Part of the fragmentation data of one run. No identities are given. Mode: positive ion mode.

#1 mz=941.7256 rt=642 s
283.2595[3]; 284.2679[3]; 311.2935[7]; 312.2951[4]; 939.6089[1]; 939.6910[2]; 941.7257[100]

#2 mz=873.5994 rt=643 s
311.2948[7]; 447.2986[5]; 563.3716[4]; 573.4863[3]; 601.5290[4]; 685.6141[3]; 687.6291[6]; 737.5017[3]; 871.8818[3]; 873.6020[100]

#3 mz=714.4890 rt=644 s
306.2755[6]; 311.2949[26]; 313.2803[7]; 551.5005[5]; 575.5029[14]; 711.4543[7]; 714.4877[100]

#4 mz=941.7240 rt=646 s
283.2645[3]; 284.2678[2]; 311.2933[3]; 312.2982[2]; 801.5463[1]; 802.5485[1]; 938.6929[1]; 938.7687[1]; 939.7065[1]; 941.7267[100]

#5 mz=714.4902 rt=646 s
311.2944[14]; 312.3023[3]; 669.4038[2]; 714.4896[100]

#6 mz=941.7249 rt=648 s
283.2633[3]; 284.2655[2]; 311.2938[3]; 312.2974[2]; 937.6927[1]; 937.7739[1]; 938.7697[1]; 941.7262[100]

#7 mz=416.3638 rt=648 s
150.0671[21]; 151.0745[100]; 152.0811[14]; 191.1046[16]; 416.3654[28]

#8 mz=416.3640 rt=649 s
150.0667[21]; 151.0745[100]; 152.0795[13]; 191.1056[19]; 416.3651[21]

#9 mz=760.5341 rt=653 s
184.0730[18]; 311.2935[18]; 312.2982[8]; 619.5271[7]; 620.5309[4]; 757.5804[6]; 758.5159[5]; 758.5875[5]; 759.0169[10]; 760.5267[100]

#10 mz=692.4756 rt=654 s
311.2972[15]; 312.2957[6]; 692.4763[100]

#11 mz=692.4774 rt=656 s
311.2934[13]; 312.2937[3]; 692.4754[100]

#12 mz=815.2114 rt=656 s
149.0445[26]; 167.0564[12]; 221.0833[16]; 225.0394[18]; 239.0934[43]; 266.9973[9]; 281.0517[11]; 285.0063[18]; 299.0613[59]; 300.0624[11]; 301.0576[8]; 341.0154[8]; 344.9751[10]; 355.0693[100]; 356.0698[38]; 357.0705[16]; 359.0273[26]; 360.0232[8]; 361.0263[7]; 373.0780[8]; 400.9803[10]; 415.0346[22]; 416.0351[8]; 636.5877[10]; 645.5410[61]; 646.5479[31]; 647.5498[9]; 813.5364[9]

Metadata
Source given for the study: food metagenome
MS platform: maXis
Method: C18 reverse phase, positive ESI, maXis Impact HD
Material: food
Extract: ethanol-water
Title: GFOP - Food - Plate1-26;28
Accession: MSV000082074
